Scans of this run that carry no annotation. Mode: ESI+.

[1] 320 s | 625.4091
++++ >50%: 468.2865, 593.3811, 344.1992. +++ 20-50%: 469.2877, 594.3828. ++ 5-20%: 343.1927, 301.1768, 180.1151, 345.2024, 329.1737, 470.2914, 289.1789, 622.0714, 595.3892, 302.1802. + <5%: 133.0965, 466.2682, 126.1014, 330.1793, 467.2787, 231.1318, 102.0767, 181.1167, 591.3615, 303.1886, 346.2009, 377.2007, 299.1676.

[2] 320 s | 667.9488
++++ >50%: 133.0965, 177.1260. +++ 20-50%: 102.0758, 124.0906, 155.1108, 146.1053. ++ 5-20%: 221.1541, 199.1408, 175.1096, 168.1186, 131.0812. + <5%: 178.1302, 117.1002, 113.0688, 111.0819, 134.1000, 265.1872, 144.0890, 159.1147, 115.0851, 219.1402, 164.1143, 283.1953, 190.1366.

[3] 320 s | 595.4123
++++ >50%: 470.3129, 471.3127, 345.2147, 595.4076. +++ 20-50%: 346.2156, 344.2030. ++ 5-20%: 166.1008, 472.3134, 126.1024, 180.1171, 343.1952, 303.1964, 471.0242. + <5%: 347.2173, 593.3860, 327.1983, 285.1838, 345.8264, 469.2978, 178.1012, 468.2891.

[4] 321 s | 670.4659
++++ >50%: 133.0977. +++ 20-50%: 177.1275, 102.0768, 124.0917. ++ 5-20%: 155.1123, 146.1066, 221.1571, 175.1106, 134.1007, 168.1210, 199.1415. + <5%: 131.0816, 111.0831, 178.1299, 117.1020, 113.0701.

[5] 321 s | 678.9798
++++ >50%: 133.0978, 177.1276. +++ 20-50%: 144.0890. ++ 5-20%: 221.1566, 155.1118, 102.0767, 166.1043, 124.0911, 188.1184, 134.1012, 199.1426, 146.1060, 175.1115, 178.1301, 265.1880, 131.0814, 117.1003. + <5%: 309.2179, 159.1161, 180.1164, 219.1411, 232.1499, 347.1972, 111.0830, 243.1711, 210.1339, 89.0669, 113.0686.

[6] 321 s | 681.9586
++++ >50%: 133.0976, 177.1273. +++ 20-50%: 144.0894, 166.1040. ++ 5-20%: 221.1571, 124.0908, 155.1128, 102.0767, 146.1053, 188.1193, 265.1858, 134.1003, 131.0808, 210.1337, 175.1116, 347.1924, 178.1301. + <5%: 180.1179, 117.1001, 199.1426, 309.2172, 287.1732, 283.1996, 168.1217, 159.1138, 243.1395, 222.1606, 657.4185.

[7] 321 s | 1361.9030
++++ >50%: 1361.9030. +++ 20-50%: 133.0972. ++ 5-20%: 177.1268, 595.4023. + <5%: 134.0999, 221.1553, 1357.9414, 131.0804, 1358.9509, 596.3974, 178.1302, 155.0812, 175.1120, 597.4116, 353.2503, 1359.9708, 1341.9052, 265.1847, 59.9566, 159.1159, 219.1390, 1356.9255, 157.0960, 397.2739, 203.1463, 191.1032, 220.1369, 690.4299.

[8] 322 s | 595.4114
++++ >50%: 470.3109, 471.3106, 345.2131, 595.4050. +++ 20-50%: 346.2143. ++ 5-20%: 166.1004, 472.3106, 344.2019, 126.1022, 180.1168, 303.1953, 347.2163. + <5%: 471.0216, 345.8235, 285.1836, 327.1977, 343.1938, 178.1009.

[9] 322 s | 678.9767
++++ >50%: 133.0971, 177.1266. ++ 5-20%: 221.1568, 155.1125, 102.0764, 124.0912, 166.1028, 144.0885, 146.1063, 175.1117, 199.1419, 134.1005, 131.0811, 188.1185, 178.1311, 180.1154, 265.1823. + <5%: 309.2131, 117.1001, 210.1324, 437.2733, 232.1478, 111.0815, 168.1192, 416.2503, 155.0835, 219.1416, 343.1951.

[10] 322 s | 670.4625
++++ >50%: 133.0970, 177.1265. +++ 20-50%: 102.0762, 124.0910, 146.1047. ++ 5-20%: 155.1107, 199.1403, 221.1583, 180.1124, 111.0843, 131.0812, 117.0977, 178.1277, 134.1000. + <5%: 175.1111, 166.1034, 168.1202, 262.1463, 667.4368, 144.0910, 219.1374, 534.2369, 252.1491, 148.0524, 188.1129, 517.1556, 321.1281, 239.1642.

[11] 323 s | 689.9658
++++ >50%: 133.0972, 177.1266. +++ 20-50%: 102.0764, 124.0908, 155.1112. ++ 5-20%: 146.1062, 221.1554, 175.1110, 199.1417, 168.1198, 131.0806. + <5%: 178.1295, 111.0823, 134.1001, 117.1010, 144.0895, 166.1032, 219.1380, 265.1871, 113.0692, 142.1040, 161.1311, 243.1733, 239.1677.

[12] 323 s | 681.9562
++++ >50%: 133.0964, 177.1281. +++ 20-50%: 144.0888, 155.1120, 166.1020. ++ 5-20%: 595.3966, 221.1559, 180.1157, 124.0931, 146.1063, 102.0752, 199.1438, 265.1838, 175.1094, 134.1012, 178.1293, 131.0808, 111.0797, 188.1172, 596.4071, 210.1300, 525.3463, 287.1695, 168.1184, 344.1965, 389.1813, 161.1280, 243.1397.

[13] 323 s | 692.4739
++++ >50%: 133.0963. +++ 20-50%: 177.1261, 102.0760, 124.0899. ++ 5-20%: 155.1106, 146.1045, 221.1550, 134.0991, 175.1090, 131.0802. + <5%: 168.1192, 113.0696, 117.1003, 199.1396, 111.0817, 178.1279, 159.1123, 265.1843, 115.0847, 144.0880, 89.0675.

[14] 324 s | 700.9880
++++ >50%: 133.0964, 177.1254. +++ 20-50%: 144.0877. ++ 5-20%: 166.1020, 221.1551, 124.0909, 155.1109, 102.0759, 188.1167, 199.1403, 175.1102, 146.1046, 134.0997, 131.0808, 178.1273, 265.1843, 117.0999. + <5%: 309.2137, 210.1317, 113.0686, 243.1684, 168.1161, 219.1391, 111.0819, 525.3241, 232.1440, 89.0670, 699.4327.

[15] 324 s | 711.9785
++++ >50%: 133.0962, 177.1252, 144.0880. +++ 20-50%: 166.1028, 221.1552, 188.1168. ++ 5-20%: 155.1105, 210.1319, 102.0753, 134.0997, 131.0801, 178.1295, 265.1841, 232.1476, 124.0902, 146.1055, 175.1106, 117.1004, 243.1681, 168.1174, 254.1643. + <5%: 701.4469, 222.1600, 199.1377, 122.0762, 260.1472.

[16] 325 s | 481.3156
++++ >50%: 133.0957. +++ 20-50%: 177.1246, 315.2553, 102.0757, 309.2076, 187.1615, 159.1273, 124.0901, 243.1544, 145.1117, 171.1289, 369.2333, 375.2801, 173.1447, 161.1436, 327.2189. ++ 5-20%: 259.1885, 197.1467, 403.2768, 303.1811, 385.2655, 339.2565, 297.2433, 325.2398, 233.1696, 213.1426, 227.1592, 146.1040.

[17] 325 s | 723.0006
++++ >50%: 133.0962, 177.1252. +++ 20-50%: 144.0875, 221.1543. ++ 5-20%: 166.1015, 155.1100, 102.0756, 124.0899, 188.1167, 146.1045, 175.1088, 199.1391, 134.0996, 265.1840, 131.0798, 178.1279. + <5%: 117.0996, 309.2140, 210.1315, 243.1671, 219.1378, 353.2420, 283.1950, 168.1184, 222.1574, 113.0683, 159.1124, 232.1467.

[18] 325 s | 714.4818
++++ >50%: 133.0961, 177.1249. +++ 20-50%: 102.0756, 155.1106, 124.0899. ++ 5-20%: 146.1042, 221.1549, 199.1393, 175.1091, 134.0996, 168.1177, 131.0799. + <5%: 117.0996, 178.1277, 113.0680, 111.0812, 265.1860, 159.1129.

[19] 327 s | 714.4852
++++ >50%: 133.0957, 177.1246. +++ 20-50%: 102.0755, 124.0898, 155.1095. ++ 5-20%: 146.1034, 221.1541, 131.0797, 199.1378, 175.1084, 144.0863, 134.0981, 111.0795, 168.1187, 166.1015. + <5%: 117.0998, 178.1284, 711.4483, 180.1127, 222.1574, 265.1813, 188.1167, 159.1127, 164.1152, 113.0673, 156.1067, 219.1380, 142.1066.

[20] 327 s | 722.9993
++++ >50%: 133.0958, 177.1248. +++ 20-50%: 221.1546, 144.0872. ++ 5-20%: 102.0754, 155.1100, 166.1008, 124.0902, 188.1163, 146.1027, 199.1390, 175.1090, 178.1281, 131.0799, 117.0992, 134.0988, 168.1187, 265.1819. + <5%: 210.1304, 219.1370, 243.1702, 309.2146, 180.1175, 111.0807, 113.0703, 721.4365, 199.1080, 161.1285.

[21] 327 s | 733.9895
++++ >50%: 133.0954, 177.1244. +++ 20-50%: 144.0867, 221.1538, 155.1099. ++ 5-20%: 124.0898, 102.0751, 146.1045, 166.1025, 188.1164, 131.0794, 175.1098, 199.1388, 134.0989, 265.1828, 178.1266, 210.1307. + <5%: 168.1178, 117.0989, 232.1481, 219.1384, 122.0718, 113.0682, 111.0807, 180.1145, 243.1661, 254.1613, 309.2157.

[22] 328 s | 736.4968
++++ >50%: 133.0953, 177.1243. +++ 20-50%: 102.0750, 124.0894, 155.1094. ++ 5-20%: 146.1033, 221.1534, 175.1084, 199.1391, 168.1169, 134.0981, 131.0793. + <5%: 178.1275, 111.0803, 117.0994, 144.0863, 113.0672, 159.1124, 265.1840, 89.0667, 161.1282, 115.0839, 219.1374, 201.1229, 190.1318.

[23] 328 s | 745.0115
++++ >50%: 133.0953, 177.1242. +++ 20-50%: 144.0870, 221.1536. ++ 5-20%: 155.1099, 166.1009, 102.0748, 124.0891, 188.1151, 146.1033, 175.1087, 178.1270, 199.1383, 134.0982, 131.0791, 265.1834. + <5%: 210.1296, 117.0991, 309.2127, 159.1115, 243.1680, 168.1178, 353.2426, 219.1376, 222.1543, 113.0673, 111.0810, 397.2722.

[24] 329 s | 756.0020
++++ >50%: 133.0952, 177.1238, 144.0863. +++ 20-50%: 166.1008, 221.1527, 188.1152. ++ 5-20%: 210.1304, 155.1092, 232.1437, 134.0979, 102.0746, 175.1079, 265.1815, 254.1598, 131.0800, 178.1270, 124.0900, 146.1041, 276.1742, 745.4709. + <5%: 309.2096, 117.0993, 199.1371, 435.2470, 168.1168, 613.3812, 287.1637, 657.4179.

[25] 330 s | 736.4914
++++ >50%: 133.0947. +++ 20-50%: 177.1231, 124.0878, 102.0748. ++ 5-20%: 155.1062, 146.1013, 180.1153, 221.1523, 166.1005, 168.1170, 111.0795, 144.0853, 178.1268, 188.1096, 117.0975, 175.1067, 199.1354. + <5%: 134.1004, 733.4380, 131.0775, 265.1810, 243.1701, 159.1109, 219.1383, 266.1844, 137.0316, 190.1309, 161.1298.

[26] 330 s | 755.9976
++++ >50%: 133.0946, 177.1228. +++ 20-50%: 102.0743, 124.0879, 155.1086. ++ 5-20%: 146.1030, 221.1520, 175.1066, 144.0857, 199.1377, 166.0991, 131.0784, 168.1167, 265.1804. + <5%: 210.1304, 134.0979, 113.0666, 219.1359, 178.1260, 117.0988, 188.1152, 243.1671, 159.1106, 161.1254, 180.1112, 309.2080, 111.0807, 283.1924.

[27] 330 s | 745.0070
++++ >50%: 133.0944, 177.1230. +++ 20-50%: 144.0860, 124.0884. ++ 5-20%: 146.1024, 166.0992, 180.1134, 221.1511, 117.0996, 102.0738, 155.1066, 178.1292, 134.0993, 175.1049, 265.1811, 199.1367, 131.0773, 157.0950, 309.2089, 219.1369, 591.3660, 188.1158, 243.1744, 168.1136, 466.2648, 190.1310, 303.1833. + <5%: 238.1323.

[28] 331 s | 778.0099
++++ >50%: 133.0944, 177.1226, 144.0859. +++ 20-50%: 166.0992, 221.1516, 188.1145. ++ 5-20%: 210.1283, 175.1069, 265.1797, 155.1078, 124.0885, 232.1424, 131.0785, 254.1576, 178.1254, 134.0974, 146.1030, 102.0733, 117.0984. + <5%: 309.2093, 222.1546, 243.1635, 168.1146, 199.1370, 283.1915, 613.3765, 745.4638, 159.1082.

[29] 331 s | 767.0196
++++ >50%: 133.0943, 177.1232. +++ 20-50%: 144.0851, 166.0989, 221.1518. ++ 5-20%: 102.0742, 155.1083, 124.0886, 188.1142, 199.1382, 146.1025, 175.1066, 178.1265, 265.1805, 131.0777, 134.0970, 117.0973, 309.2090, 243.1665. + <5%: 180.1113, 219.1355, 232.1439, 210.1295, 113.0676, 353.2375, 765.4604, 287.1648, 201.1248.

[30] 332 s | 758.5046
++++ >50%: 133.0940. +++ 20-50%: 177.1224, 102.0741. ++ 5-20%: 124.0877, 146.1023, 155.1074, 221.1509, 144.0858, 175.1053, 166.1002, 134.0988, 131.0775, 180.1137, 168.1161, 199.1360, 188.1128, 265.1811. + <5%: 117.0972, 243.1617, 111.0798, 756.4511, 222.1536, 113.0659, 115.0806, 755.9607, 159.1128, 178.1283, 397.2545.

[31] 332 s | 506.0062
++++ >50%: 133.0940. +++ 20-50%: 102.0739, 177.1220, 124.0879. ++ 5-20%: 146.1017, 221.1522, 180.1117, 155.1074, 111.0798, 134.0980, 178.1239. + <5%: 131.0779, 159.1134, 175.1055, 166.0958, 152.0682, 89.0640, 117.0985, 125.0884, 168.1167, 144.0826, 196.0952, 138.0412, 113.0666, 347.1853, 115.0832, 210.1271, 205.1089.

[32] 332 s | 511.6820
++++ >50%: 133.0939, 177.1228, 102.0743. +++ 20-50%: 124.0882, 180.1130. ++ 5-20%: 144.0853, 146.1037, 168.1142, 166.0986, 221.1507, 393.2344, 155.1080, 437.2637, 134.0969, 349.2066, 131.0792, 178.0980, 261.1416, 481.2882, 111.0815, 175.1045, 136.0844. + <5%: 287.1644, 331.1916, 197.1505, 375.2203, 117.0999, 479.2806.

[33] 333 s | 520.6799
++++ >50%: 133.0938, 102.0739. +++ 20-50%: 177.1218, 124.0875. ++ 5-20%: 155.1070, 146.1016, 134.0970, 111.0793. + <5%: 221.1507, 131.0781, 117.0978, 178.1249, 175.1061, 115.0828, 168.1151, 159.1095, 113.0669, 89.0652.

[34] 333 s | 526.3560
++++ >50%: 133.0938, 177.1221. +++ 20-50%: 102.0739, 124.0883, 146.1015. ++ 5-20%: 144.0849, 155.1075, 166.0985, 221.1511, 437.2611, 393.2312, 349.1999, 134.0965, 168.1161, 481.2879, 178.1246. + <5%: 188.1131, 117.0966, 131.0776, 175.1058, 111.0779, 265.1806, 190.1300, 115.0826, 305.1740, 199.1362, 89.0652, 479.2717.

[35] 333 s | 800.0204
++++ >50%: 133.0936, 177.1218, 144.0849. +++ 20-50%: 166.0991, 188.1129, 221.1510. ++ 5-20%: 210.1282, 232.1420, 265.1785, 175.1056, 124.0880, 254.1548, 102.0749, 155.1066, 134.0970, 178.1247, 745.4631, 131.0773, 199.1364. + <5%: 287.1619, 146.1021, 309.2079, 117.0976, 331.1891, 222.1535, 791.5015, 276.1714, 353.2346.

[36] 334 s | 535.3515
++++ >50%: 133.0929. +++ 20-50%: 102.0733, 177.1205, 124.0869, 146.1011. ++ 5-20%: 155.1070, 134.0964, 221.1477, 178.1234, 131.0766, 175.1055. + <5%: 144.0841, 168.1141, 111.0783, 117.0967, 159.1098, 166.0961, 113.0646, 115.0810, 174.0816, 265.1774.

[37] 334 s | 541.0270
++++ >50%: 133.0929, 177.1207. +++ 20-50%: 102.0730, 124.0869. ++ 5-20%: 146.1012, 144.0839, 155.1064, 221.1491, 166.0982, 393.2297, 168.1140, 481.2876, 437.2571, 134.0958, 525.3140, 178.1243. + <5%: 131.0768, 349.2001, 117.0966, 175.1049, 188.1117, 199.1335, 265.1770, 111.0784, 190.1289, 305.1748, 199.1017, 243.1318.

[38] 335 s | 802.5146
++++ >50%: 133.0926, 177.1212. +++ 20-50%: 124.0867, 102.0725, 155.1059, 146.1013. ++ 5-20%: 221.1486, 199.1345, 144.0836, 168.1152, 175.1049, 178.1240, 131.0759, 134.0956, 166.0979, 113.0650, 117.0982. + <5%: 265.1772, 243.1615, 188.1119, 210.1233, 799.4952, 159.1106, 219.1335, 111.0790, 309.2064, 190.1279, 800.0002.

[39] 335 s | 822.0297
++++ >50%: 133.0929, 177.1208, 144.0840. +++ 20-50%: 166.0982, 188.1118, 822.0182, 221.1497. ++ 5-20%: 210.1264, 232.1408, 134.0958, 265.1783, 102.0730, 254.1549, 155.1068, 175.1044, 178.1254, 124.0859, 309.2057, 276.1683, 199.1353, 789.4913, 131.0774. + <5%: 287.1584, 117.0977, 331.1888, 219.1349, 657.4023, 243.1619.

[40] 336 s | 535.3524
++++ >50%: 133.0927, 102.0730. +++ 20-50%: 177.1206, 124.0869, 146.1008. ++ 5-20%: 155.1069, 134.0961, 111.0782, 221.1477. + <5%: 144.0841, 115.0815, 168.1129, 131.0759, 166.0970, 175.1041, 113.0652, 178.1239, 117.0977, 89.0650, 180.1098.

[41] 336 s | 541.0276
++++ >50%: 133.0924, 177.1205. +++ 20-50%: 102.0730, 124.0871. ++ 5-20%: 146.1007, 144.0837, 221.1474, 155.1071, 175.1063, 166.0971, 437.2552, 134.0954, 117.0971, 178.1238, 393.2280, 131.0770, 188.1123, 349.1985, 481.2873, 180.1101, 168.1146. + <5%: 305.1692, 111.0784, 419.2435, 190.1283, 331.1915, 199.1320, 525.3167.

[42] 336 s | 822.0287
++++ >50%: 133.0925, 177.1202. +++ 20-50%: 221.1488, 144.0833, 166.0971, 155.1063. ++ 5-20%: 188.1127, 124.0870, 146.1011, 102.0728, 210.1257, 199.1343, 175.1045, 265.1762, 168.1144, 134.0965, 178.1238, 131.0773. + <5%: 309.2053, 159.1102, 232.1409, 113.0651, 243.1633, 180.1096, 117.0969, 115.0815, 283.1874, 219.1356.

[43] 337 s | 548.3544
++++ >50%: 133.0925, 102.0730, 177.1206. +++ 20-50%: 124.0868, 146.1009. ++ 5-20%: 155.1062, 221.1482, 111.0781, 134.0949, 131.0763. + <5%: 175.1056, 115.0810, 178.1242, 168.1132, 144.0843, 117.0970, 113.0649, 166.0954, 159.1082.

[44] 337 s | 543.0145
++++ >50%: 133.0926, 177.1210, 102.0730. +++ 20-50%: 124.0874, 144.0831. ++ 5-20%: 155.1072, 221.1487, 146.1000, 180.1106, 168.1165, 178.1258, 437.2604, 166.0978, 134.0957, 117.0968, 421.2568, 179.1313, 481.2864, 349.2021, 525.3120, 393.2313, 375.2173. + <5%: 188.1083, 113.0677, 131.0764, 271.1606, 175.1037, 265.1759.

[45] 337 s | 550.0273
++++ >50%: 133.0922, 102.0727. +++ 20-50%: 177.1199, 124.0862. ++ 5-20%: 146.1002, 155.1064, 134.0960, 111.0779, 168.1140. + <5%: 131.0765, 117.0966, 221.1473, 175.1054, 113.0650, 178.1227, 159.1091, 144.0839, 115.0798, 166.0965, 152.0652.

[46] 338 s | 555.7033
++++ >50%: 133.0921, 177.1201. +++ 20-50%: 102.0726, 124.0860, 144.0827. ++ 5-20%: 146.1003, 221.1490, 155.1055, 166.0968, 131.0752, 168.1140, 481.2819, 134.0954, 437.2573, 349.1989, 175.1032, 178.1240. + <5%: 525.3130, 305.1702, 393.2285, 111.0783, 188.1104, 199.1338, 117.0987, 159.1080, 375.2164, 265.1747, 113.0646.

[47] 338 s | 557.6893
++++ >50%: 133.0923, 177.1201. +++ 20-50%: 102.0722, 124.0871. ++ 5-20%: 146.1007, 144.0832, 155.1061, 221.1473, 166.0972, 168.1138, 437.2558, 525.3159, 134.0958, 178.1241, 349.1991. + <5%: 111.0784, 393.2264, 175.1052, 131.0757, 180.1081, 287.1595, 481.2860, 117.0974, 523.2911, 331.1891, 265.1776, 159.1093, 157.0922.

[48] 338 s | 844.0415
++++ >50%: 133.0919, 177.1202. +++ 20-50%: 144.0827, 166.0976, 221.1484. ++ 5-20%: 188.1106, 175.1044, 210.1266, 155.1062, 146.1003, 124.0855, 131.0752, 199.1334, 309.2036, 178.1233, 102.0733, 265.1748, 134.0955, 254.1554, 232.1414. + <5%: 180.1111, 276.1705, 833.5222, 219.1313, 353.2314, 168.1146, 159.1096, 201.1197.

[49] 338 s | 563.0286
++++ >50%: 133.0923. +++ 20-50%: 177.1203, 102.0726, 124.0867, 146.1001. ++ 5-20%: 155.1063, 221.1475, 144.0829, 134.0951, 175.1040, 166.0974. + <5%: 178.1235, 111.0774, 131.0761, 168.1137, 117.0965, 159.1091, 115.0808, 113.0642, 188.1104.

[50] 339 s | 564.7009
++++ >50%: 133.0918. +++ 20-50%: 102.0723, 177.1197, 124.0860. ++ 5-20%: 155.1057, 146.0995, 111.0780, 134.0947, 221.1472, 113.0647. + <5%: 131.0754, 175.1026, 117.0953, 168.1122, 115.0800, 178.1216, 166.0960, 144.0814, 159.1085, 199.1319, 89.0643.

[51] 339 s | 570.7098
++++ >50%: 133.0918, 177.1191. +++ 20-50%: 102.0724, 124.0856, 144.0821. ++ 5-20%: 146.0993, 155.1052, 221.1464, 166.0969, 168.1130, 131.0749, 393.2266, 437.2545, 134.0948, 188.1096, 111.0777, 117.0959, 481.2816, 178.1233, 175.1032. + <5%: 349.1987, 265.1747, 190.1267, 525.3107, 199.1320, 419.2451, 199.1007, 210.1267.

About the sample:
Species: Homo sapiens
Acquired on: maXis
Study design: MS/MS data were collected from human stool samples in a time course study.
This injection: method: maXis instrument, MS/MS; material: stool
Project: Human Stool Study from Human Stool
